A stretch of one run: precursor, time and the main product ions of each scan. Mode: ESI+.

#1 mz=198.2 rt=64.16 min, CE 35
180.0 | 25
163.0 | 13
156.1 | 14
142.0 | 13
128.0 | 29
125.0 | 29
121.0 | 62
114.0 | 24
111.0 | 28
109.0 | 10
106.9 | 58
99.8 | 42
96.9 | 92
94.9 | 49
92.8 | 47
85.9 | 17
82.9 | 100
80.9 | 51
78.8 | 25
71.9 | 34
68.9 | 51
66.8 | 15

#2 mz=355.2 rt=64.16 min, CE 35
337.2 | 100
331.5 | 9
327.2 | 1
319.2 | 3
314.6 | 1
313.8 | 43
310.2 | 3
309.4 | 6
295.2 | 2
282.3 | 2
269.0 | 1
267.2 | 3
261.2 | 3
252.7 | 1
250.9 | 1
243.2 | 3
227.0 | 2
219.1 | 1
217.3 | 1
149.0 | 1
139.9 | 1
131.0 | 2

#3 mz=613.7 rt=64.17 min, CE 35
611.5 | 22
596.8 | 23
595.3 | 87
576.9 | 35
568.7 | 25
568.0 | 20
563.2 | 20
525.2 | 24
497.4 | 24
455.3 | 81
415.5 | 30
397.2 | 43
386.6 | 26
358.2 | 21
355.1 | 16
349.3 | 49
338.1 | 16
311.1 | 26
307.5 | 75
306.4 | 37
305.4 | 100
293.0 | 24

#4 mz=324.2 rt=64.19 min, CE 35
306.2 | 1
268.1 | 100
212.1 | 3

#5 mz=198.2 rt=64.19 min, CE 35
180.0 | 19
156.1 | 10
128.0 | 25
125.0 | 27
124.0 | 11
121.0 | 59
113.9 | 21
111.0 | 29
108.9 | 11
106.9 | 57
100.0 | 33
96.9 | 88
94.9 | 50
92.9 | 39
85.9 | 21
82.8 | 100
80.8 | 49
78.9 | 27
71.9 | 13
70.8 | 12
68.9 | 44
66.9 | 10

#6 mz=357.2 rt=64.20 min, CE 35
339.3 | 100
329.0 | 1
321.2 | 13
315.7 | 5
311.2 | 2
303.2 | 2
297.2 | 1
269.0 | 1
263.1 | 2
257.2 | 2
245.3 | 6
237.0 | 1
209.0 | 1
199.0 | 1
185.2 | 1
133.0 | 1
121.0 | 2

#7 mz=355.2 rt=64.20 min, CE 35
337.2 | 100
331.8 | 4
331.2 | 3
327.4 | 4
326.6 | 2
319.2 | 4
314.5 | 2
313.8 | 45
310.6 | 1
309.4 | 2
282.3 | 2
267.0 | 4
251.9 | 1
243.2 | 2
225.1 | 2
216.9 | 1
187.1 | 1
183.1 | 1
178.9 | 2
167.1 | 1
161.1 | 1
149.0 | 1

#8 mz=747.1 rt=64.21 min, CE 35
730.0 | 92
729.0 | 100
728.2 | 73
711.0 | 22
705.4 | 22
688.9 | 28
659.6 | 47
640.6 | 42
633.0 | 62
608.5 | 25
605.8 | 31
590.1 | 18
588.2 | 51
532.2 | 40
463.1 | 15
456.9 | 37
442.4 | 36
441.5 | 25
415.6 | 20
301.1 | 30

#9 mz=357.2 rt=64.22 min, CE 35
339.9 | 1
339.2 | 100
329.0 | 1
321.2 | 13
315.7 | 5
312.1 | 2
311.2 | 1
252.9 | 1
245.2 | 3
212.8 | 2
201.1 | 1
173.1 | 1

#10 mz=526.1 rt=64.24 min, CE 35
517.4 | 13
509.4 | 72
508.3 | 100
482.0 | 11
480.4 | 46
477.3 | 12
465.6 | 31
451.5 | 26
424.2 | 17
407.3 | 15
403.3 | 15
385.3 | 56
375.0 | 33
367.1 | 18
327.2 | 39
297.1 | 11
293.1 | 33
271.5 | 16
264.2 | 16
221.5 | 28
205.1 | 21
177.1 | 22

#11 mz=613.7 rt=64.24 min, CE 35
599.1 | 48
596.6 | 100
595.6 | 63
594.8 | 45
583.4 | 25
580.8 | 74
578.0 | 44
569.6 | 46
567.3 | 60
525.4 | 50
465.6 | 60
457.6 | 45
455.2 | 44
411.4 | 39
397.0 | 28
349.4 | 39
323.1 | 27
306.3 | 53
305.5 | 58
296.3 | 37
233.2 | 25
221.0 | 27

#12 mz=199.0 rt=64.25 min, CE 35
181.0 | 48
171.2 | 13
163.0 | 32
157.9 | 75
156.9 | 13
124.9 | 20
121.0 | 46
114.1 | 19
110.9 | 60
107.0 | 53
100.0 | 40
98.0 | 22
97.0 | 100
95.0 | 48
92.8 | 39
84.9 | 19
83.9 | 22
82.8 | 82
80.8 | 50
71.9 | 23
68.9 | 51
66.9 | 23

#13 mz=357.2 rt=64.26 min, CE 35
341.2 | 1
339.2 | 100
333.5 | 1
321.3 | 7
315.6 | 2
297.3 | 1
283.1 | 4
281.3 | 1
269.2 | 2
263.3 | 2
245.2 | 2
241.0 | 1
228.1 | 1
227.1 | 2
213.0 | 1
175.1 | 1
148.9 | 2

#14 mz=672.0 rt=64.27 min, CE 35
671.7 | 40
654.0 | 31
653.2 | 100
647.6 | 25
645.2 | 18
644.2 | 65
639.1 | 43
635.8 | 42
627.5 | 21
626.0 | 23
618.1 | 28
617.4 | 30
554.0 | 18
550.9 | 22
542.4 | 36
534.9 | 20
513.2 | 31
499.6 | 17
490.3 | 50
485.4 | 28
399.5 | 32
361.6 | 18

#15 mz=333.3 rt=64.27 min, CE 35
333.3 | 23
316.0 | 7
315.1 | 34
306.4 | 4
304.9 | 14
297.1 | 7
291.9 | 6
287.1 | 100
272.8 | 8
257.0 | 25
249.0 | 4
231.2 | 5
205.3 | 6
198.8 | 20
192.9 | 56
150.9 | 6
140.9 | 18
139.0 | 7
133.1 | 5
116.9 | 34
113.3 | 3
109.8 | 5

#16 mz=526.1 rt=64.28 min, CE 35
511.4 | 10
509.2 | 100
508.1 | 41
507.2 | 55
495.3 | 14
488.7 | 11
480.6 | 37
467.5 | 8
447.4 | 11
423.5 | 15
400.6 | 15
385.4 | 41
379.1 | 8
367.0 | 62
356.1 | 12
327.3 | 15
309.0 | 13
303.2 | 13
298.4 | 15
283.4 | 20
220.8 | 8
177.0 | 28

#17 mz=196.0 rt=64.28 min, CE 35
186.8 | 4
184.2 | 8
179.0 | 10
178.1 | 24
175.3 | 33
173.0 | 4
166.2 | 4
164.0 | 10
161.2 | 6
154.9 | 100
151.6 | 11
150.1 | 4
139.0 | 42
137.8 | 19
136.1 | 5
134.0 | 3
133.0 | 5
121.9 | 4
98.9 | 4
95.1 | 4
88.9 | 4
81.0 | 6

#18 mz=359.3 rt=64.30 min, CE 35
349.7 | 2
344.6 | 4
342.2 | 7
341.2 | 100
339.1 | 2
328.3 | 3
324.2 | 3
323.2 | 17
321.2 | 2
313.0 | 6
312.1 | 2
310.4 | 2
265.3 | 2
257.0 | 2
255.3 | 2
251.5 | 3
250.9 | 2
229.1 | 2
125.0 | 2
123.0 | 2
121.0 | 3
107.1 | 2

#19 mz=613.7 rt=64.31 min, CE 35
597.8 | 18
596.4 | 36
595.4 | 100
592.5 | 32
572.2 | 28
567.5 | 72
543.4 | 20
473.2 | 26
457.2 | 20
455.1 | 30
449.5 | 53
415.3 | 46
411.1 | 22
398.2 | 31
397.0 | 37
330.9 | 25
325.0 | 24
311.1 | 50
307.6 | 27
306.8 | 55
305.2 | 99
278.3 | 17

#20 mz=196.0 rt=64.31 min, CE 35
184.8 | 10
184.2 | 14
179.1 | 8
178.1 | 81
177.1 | 7
175.4 | 78
172.7 | 7
166.9 | 6
164.2 | 7
159.9 | 12
154.9 | 100
153.9 | 6
151.9 | 17
139.0 | 60
138.0 | 38
134.1 | 12
132.9 | 9
122.1 | 6
119.0 | 10
95.9 | 7
94.8 | 29
91.0 | 6

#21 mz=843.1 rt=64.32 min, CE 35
824.6 | 50
797.1 | 30
788.8 | 42
747.0 | 53
696.3 | 100
640.1 | 55
571.5 | 72
533.9 | 69

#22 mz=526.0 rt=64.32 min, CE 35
509.1 | 100
508.1 | 36
507.1 | 34
495.4 | 13
423.4 | 17
405.2 | 22
398.1 | 21
385.2 | 18
367.3 | 56
365.3 | 16
353.0 | 22
351.0 | 13
310.8 | 15
295.3 | 19
283.1 | 41
271.1 | 17
264.6 | 16
257.9 | 19
253.1 | 15
221.0 | 14
179.2 | 14
177.0 | 13

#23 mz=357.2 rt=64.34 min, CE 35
344.3 | 4
343.4 | 2
342.2 | 4
341.2 | 100
332.0 | 2
323.2 | 22
318.3 | 2
317.6 | 3
315.0 | 2
313.1 | 6
310.2 | 2
299.3 | 2
275.1 | 2
265.1 | 4
251.1 | 1
247.3 | 2
225.2 | 2
195.1 | 2
189.2 | 2
148.9 | 2
132.7 | 2
123.0 | 2

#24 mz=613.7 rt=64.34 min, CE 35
613.8 | 34
595.8 | 65
590.2 | 100
573.3 | 31
568.2 | 25
567.5 | 75
540.0 | 21
534.0 | 27
521.1 | 23
507.4 | 24
415.3 | 36
349.7 | 25
349.0 | 62
341.4 | 20
325.1 | 27
308.5 | 42
307.4 | 83
306.4 | 75
305.4 | 34
301.4 | 20
287.0 | 29
177.1 | 22

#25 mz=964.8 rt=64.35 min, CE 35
964.5 | 47
946.6 | 28
920.1 | 100
651.4 | 80
501.6 | 30

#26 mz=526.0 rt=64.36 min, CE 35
509.2 | 90
508.3 | 50
507.7 | 67
491.1 | 52
489.7 | 60
481.3 | 41
479.2 | 32
463.2 | 28
432.1 | 33
411.2 | 31
409.6 | 20
400.9 | 21
381.1 | 19
376.3 | 28
368.3 | 19
352.9 | 36
350.1 | 42
327.2 | 100
309.1 | 21
293.2 | 84
241.3 | 30
177.0 | 48

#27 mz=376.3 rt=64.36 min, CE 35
367.1 | 19
359.3 | 67
358.2 | 100
355.8 | 16
352.9 | 9
341.4 | 36
340.7 | 16
338.2 | 10
335.0 | 43
331.3 | 9
327.2 | 41
317.4 | 7
308.2 | 11
305.3 | 19
292.6 | 8
291.6 | 9
253.3 | 7
244.9 | 10
194.8 | 13
155.1 | 7
152.9 | 9
141.2 | 16

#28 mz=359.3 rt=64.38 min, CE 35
342.1 | 4
341.1 | 100
323.3 | 11
318.1 | 2
317.4 | 2
316.0 | 2
313.4 | 2
299.5 | 2
295.3 | 1
276.1 | 2
273.5 | 3
271.0 | 3
265.1 | 3
256.7 | 2
253.1 | 2
251.0 | 6
248.9 | 2
247.2 | 2
243.1 | 2
241.4 | 2
163.1 | 1
161.3 | 2

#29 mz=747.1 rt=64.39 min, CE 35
732.1 | 98
728.5 | 42
724.2 | 76
718.3 | 80
714.4 | 54
710.6 | 52
700.3 | 75
691.7 | 53
661.3 | 87
607.6 | 29
578.4 | 65
507.5 | 49
503.3 | 39
500.1 | 82
492.5 | 39
463.1 | 69
441.3 | 66
413.3 | 41
375.1 | 100
353.1 | 71
308.1 | 49
265.2 | 32

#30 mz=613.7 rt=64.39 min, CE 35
596.3 | 100
592.9 | 39
584.0 | 24
577.4 | 48
573.0 | 77
568.4 | 25
567.0 | 35
555.3 | 37
516.9 | 31
515.8 | 26
505.1 | 42
484.3 | 50
473.6 | 25
467.4 | 25
465.7 | 30
455.2 | 51
443.1 | 40
403.6 | 26
306.4 | 81
305.2 | 27
265.0 | 26
177.0 | 37

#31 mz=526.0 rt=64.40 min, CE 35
509.1 | 78
508.2 | 100
507.4 | 68
505.3 | 30
490.2 | 47
481.1 | 26
480.3 | 29
471.5 | 24
467.4 | 63
452.1 | 26
437.4 | 28
405.2 | 23
393.1 | 29
385.1 | 44
370.2 | 28
367.2 | 26
327.2 | 50
325.7 | 29
309.3 | 27
293.2 | 22
221.2 | 33
171.0 | 28

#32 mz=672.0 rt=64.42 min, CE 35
654.1 | 100
643.1 | 26
635.3 | 39
626.8 | 81
625.8 | 43
625.0 | 22
613.4 | 24
601.6 | 29
583.4 | 30
566.6 | 22
509.5 | 34
502.6 | 52
473.3 | 31
455.0 | 40
451.1 | 15
439.0 | 21
410.9 | 22
397.3 | 32
390.6 | 15
297.7 | 40
295.1 | 70
220.8 | 28

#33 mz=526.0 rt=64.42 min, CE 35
514.6 | 25
512.7 | 21
509.2 | 100
508.3 | 47
507.4 | 72
490.3 | 40
484.7 | 32
463.5 | 20
405.1 | 20
394.2 | 15
389.6 | 19
385.3 | 37
367.1 | 84
361.2 | 24
341.2 | 27
337.9 | 16
327.2 | 59
320.9 | 21
315.2 | 17
310.2 | 18
309.1 | 23
176.9 | 18

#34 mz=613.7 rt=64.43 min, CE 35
613.6 | 45
602.0 | 21
596.4 | 35
595.4 | 100
594.1 | 18
582.1 | 13
570.1 | 10
567.5 | 38
511.3 | 16
501.0 | 10
488.7 | 10
455.1 | 54
439.1 | 11
432.3 | 13
426.1 | 17
415.3 | 15
349.3 | 15
309.4 | 22
307.2 | 68
305.9 | 41
251.1 | 15
221.0 | 10

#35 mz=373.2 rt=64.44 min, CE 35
363.8 | 13
356.2 | 25
355.1 | 100
346.2 | 7
341.0 | 6
339.9 | 8
337.2 | 45
332.1 | 10
331.1 | 9
328.3 | 8
327.2 | 37
317.1 | 5
315.0 | 5
309.1 | 7
304.0 | 5
298.9 | 7
281.2 | 20
279.2 | 5
269.0 | 5
265.3 | 10
173.0 | 7
161.0 | 7

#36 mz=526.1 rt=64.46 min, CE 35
509.1 | 100
508.1 | 100
507.2 | 53
493.2 | 31
484.1 | 100
475.5 | 37
463.4 | 27
452.4 | 34
434.9 | 86
431.3 | 59
424.0 | 30
366.8 | 48
328.5 | 77
327.0 | 92
326.3 | 35
297.0 | 28
283.1 | 34
265.3 | 38
241.2 | 58
221.2 | 56
177.2 | 50
163.3 | 42

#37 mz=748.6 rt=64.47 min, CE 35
731.7 | 57
730.9 | 100
730.0 | 24
701.7 | 75
693.7 | 9
691.6 | 56
672.2 | 13
588.0 | 15
570.2 | 21
551.8 | 24
531.5 | 14
504.4 | 15
444.1 | 9
428.0 | 44
406.8 | 18
371.5 | 12
342.1 | 14
313.2 | 56
310.0 | 47
300.0 | 9

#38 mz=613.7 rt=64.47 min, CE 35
596.4 | 50
595.3 | 100
577.3 | 12
571.5 | 18
567.5 | 21
556.0 | 17
525.2 | 10
516.2 | 11
510.5 | 13
495.1 | 15
483.1 | 19
455.1 | 35
421.6 | 16
415.3 | 39
365.2 | 6
351.4 | 18
349.4 | 36
325.0 | 7
307.3 | 29
306.3 | 11
300.2 | 7
251.1 | 9

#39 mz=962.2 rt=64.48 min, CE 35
940.6 | 100
925.3 | 30
895.3 | 39
585.5 | 26

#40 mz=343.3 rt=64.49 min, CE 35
325.2 | 100
307.3 | 3
269.3 | 1
240.1 | 1

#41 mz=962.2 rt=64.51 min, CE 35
948.0 | 63
679.4 | 100

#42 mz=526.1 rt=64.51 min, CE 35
509.2 | 56
508.4 | 100
507.4 | 31
504.4 | 13
490.5 | 12
485.0 | 13
481.6 | 33
480.5 | 19
479.6 | 14
437.1 | 15
411.5 | 15
389.8 | 43
385.3 | 46
380.3 | 13
368.1 | 15
367.2 | 26
327.3 | 29
311.3 | 21
279.3 | 22
266.8 | 19
221.0 | 19
176.9 | 34

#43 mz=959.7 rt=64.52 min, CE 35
960.0 | 100
907.2 | 18
905.2 | 50
886.9 | 38
873.7 | 77
821.0 | 29
677.3 | 23
327.2 | 16

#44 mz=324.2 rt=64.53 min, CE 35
268.1 | 100
212.0 | 4

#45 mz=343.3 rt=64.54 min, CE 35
325.2 | 100
307.2 | 3

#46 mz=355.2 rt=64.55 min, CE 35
337.3 | 100
332.2 | 2
331.6 | 3
327.2 | 3
319.2 | 7
313.7 | 44
309.3 | 8
297.0 | 3
295.1 | 2
284.8 | 1
282.3 | 3
281.1 | 1
267.1 | 3
255.3 | 1
249.1 | 2
243.2 | 7
225.0 | 3
195.1 | 1
175.0 | 2
171.0 | 3
157.0 | 1
133.0 | 2

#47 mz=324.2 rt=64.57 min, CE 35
306.1 | 1
268.1 | 100
212.0 | 4

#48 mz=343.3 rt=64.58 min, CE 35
325.2 | 100
307.3 | 4
246.9 | 1
240.2 | 2

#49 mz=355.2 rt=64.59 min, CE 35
337.2 | 100
331.7 | 5
327.2 | 4
319.3 | 7
313.7 | 32
312.5 | 1
309.3 | 4
295.1 | 3
267.0 | 2
261.3 | 2
255.2 | 1
253.2 | 2
243.2 | 2
239.2 | 2
223.0 | 1
219.0 | 1
213.2 | 1
185.1 | 1
182.8 | 1
165.0 | 1
133.0 | 2
131.1 | 2

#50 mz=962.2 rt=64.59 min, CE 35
946.8 | 84
945.0 | 17
944.2 | 13
935.6 | 43
931.8 | 100
925.7 | 19
918.4 | 29
904.1 | 13
853.5 | 14
815.6 | 28

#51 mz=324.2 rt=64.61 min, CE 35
306.1 | 1
268.1 | 100
212.0 | 4

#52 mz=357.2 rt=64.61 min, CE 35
340.1 | 1
339.2 | 100
321.3 | 9
315.8 | 3
312.6 | 1
303.4 | 2
299.2 | 2
287.1 | 1
245.3 | 3
241.2 | 1
225.0 | 2
203.1 | 2

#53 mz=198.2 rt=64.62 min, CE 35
180.0 | 19
163.1 | 12
156.1 | 17
135.0 | 16
127.9 | 15
125.0 | 16
121.0 | 46
114.0 | 24
111.0 | 27
106.9 | 32
99.9 | 29
97.0 | 68
94.9 | 52
92.9 | 44
85.9 | 22
82.8 | 100
80.9 | 41
79.0 | 26
71.9 | 14
70.9 | 13
68.8 | 35
66.8 | 13

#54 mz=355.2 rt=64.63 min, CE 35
337.2 | 100
331.6 | 6
327.3 | 2
319.3 | 6
313.8 | 43
309.3 | 6
297.0 | 3
295.1 | 2
293.3 | 2
282.4 | 3
266.8 | 2
261.2 | 3
243.2 | 3
224.9 | 2
191.1 | 1
185.0 | 1
170.7 | 2
165.0 | 1
161.0 | 1
157.0 | 1
137.0 | 1
133.0 | 3

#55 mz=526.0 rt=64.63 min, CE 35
516.7 | 45
509.4 | 86
508.2 | 73
507.3 | 33
484.8 | 18
483.4 | 44
481.5 | 26
480.8 | 37
479.7 | 100
467.6 | 39
466.3 | 17
367.1 | 36
353.3 | 26
337.0 | 45
333.0 | 22
327.2 | 30
323.2 | 24
308.9 | 38
279.4 | 44
249.6 | 23
210.0 | 21
163.2 | 22

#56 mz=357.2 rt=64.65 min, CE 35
342.1 | 2
339.2 | 100
321.3 | 10
315.8 | 5
311.1 | 2
303.4 | 2
301.2 | 1
299.1 | 2
285.0 | 2
283.0 | 1
269.0 | 2
263.3 | 2
245.3 | 4
241.2 | 1
185.0 | 1
149.0 | 1

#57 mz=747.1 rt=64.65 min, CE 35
747.5 | 6
729.1 | 100
711.4 | 12
710.6 | 11
701.0 | 10
686.1 | 13
650.8 | 12
632.5 | 13
615.7 | 8
606.1 | 12
588.5 | 11
587.6 | 26
558.4 | 24
555.6 | 8
547.3 | 5
503.0 | 11
476.0 | 7
464.7 | 5
420.1 | 7
341.5 | 8
249.0 | 6
235.1 | 7

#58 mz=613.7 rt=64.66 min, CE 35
596.0 | 100
594.8 | 20
585.4 | 26
577.5 | 28
572.3 | 18
567.4 | 22
555.9 | 68
554.3 | 26
508.7 | 21
483.1 | 19
455.4 | 45
453.2 | 17
367.3 | 30
354.2 | 27
349.3 | 55
325.1 | 23
308.4 | 26
307.3 | 49
306.4 | 50
305.3 | 19
286.8 | 20
275.3 | 25

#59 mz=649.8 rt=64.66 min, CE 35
633.1 | 36
632.3 | 64
631.4 | 61
629.0 | 55
622.4 | 24
621.4 | 62
617.8 | 65
616.5 | 26
613.8 | 100
605.8 | 41
604.0 | 41
603.3 | 18
591.3 | 31
577.6 | 33
523.2 | 34
515.4 | 51
491.2 | 33
440.6 | 21
383.3 | 56
310.4 | 46
288.9 | 17
278.1 | 21

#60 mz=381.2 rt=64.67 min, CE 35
364.4 | 4
363.4 | 100
362.8 | 15
357.4 | 2
353.3 | 6
350.1 | 4
345.2 | 3
339.9 | 12
335.2 | 6
323.2 | 13
321.1 | 10
313.4 | 4
309.3 | 4
308.3 | 67
293.2 | 4
291.1 | 2
274.9 | 3
267.2 | 3
264.9 | 3
249.2 | 4
237.0 | 2
209.1 | 4

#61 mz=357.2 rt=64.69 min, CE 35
348.7 | 2
339.2 | 100
321.3 | 7
315.7 | 7
311.1 | 2
267.2 | 2
263.3 | 1
245.0 | 2
213.1 | 1
199.0 | 1
160.9 | 1

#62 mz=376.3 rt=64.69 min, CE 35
360.6 | 13
359.2 | 69
358.4 | 100
353.2 | 12
351.2 | 13
348.2 | 22
344.9 | 18
341.0 | 98
334.9 | 36
327.3 | 25
322.9 | 18
320.3 | 15
317.0 | 16
313.2 | 27
308.4 | 14
305.2 | 31
288.6 | 10
267.4 | 9
191.1 | 19
155.0 | 9
151.0 | 14
139.1 | 9

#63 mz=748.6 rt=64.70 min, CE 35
717.5 | 65
702.6 | 37
685.2 | 99
667.9 | 91
653.1 | 24
640.1 | 54
633.7 | 90
630.4 | 38
628.7 | 36
607.5 | 30
603.9 | 97
592.5 | 93
588.4 | 37
576.8 | 38
564.5 | 70
549.9 | 48
504.0 | 30
466.4 | 38
465.5 | 39
434.7 | 30
396.8 | 100
343.8 | 39

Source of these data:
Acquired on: LTQ-FT (Thermo Fisher Scientific)
This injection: blank injection
Title: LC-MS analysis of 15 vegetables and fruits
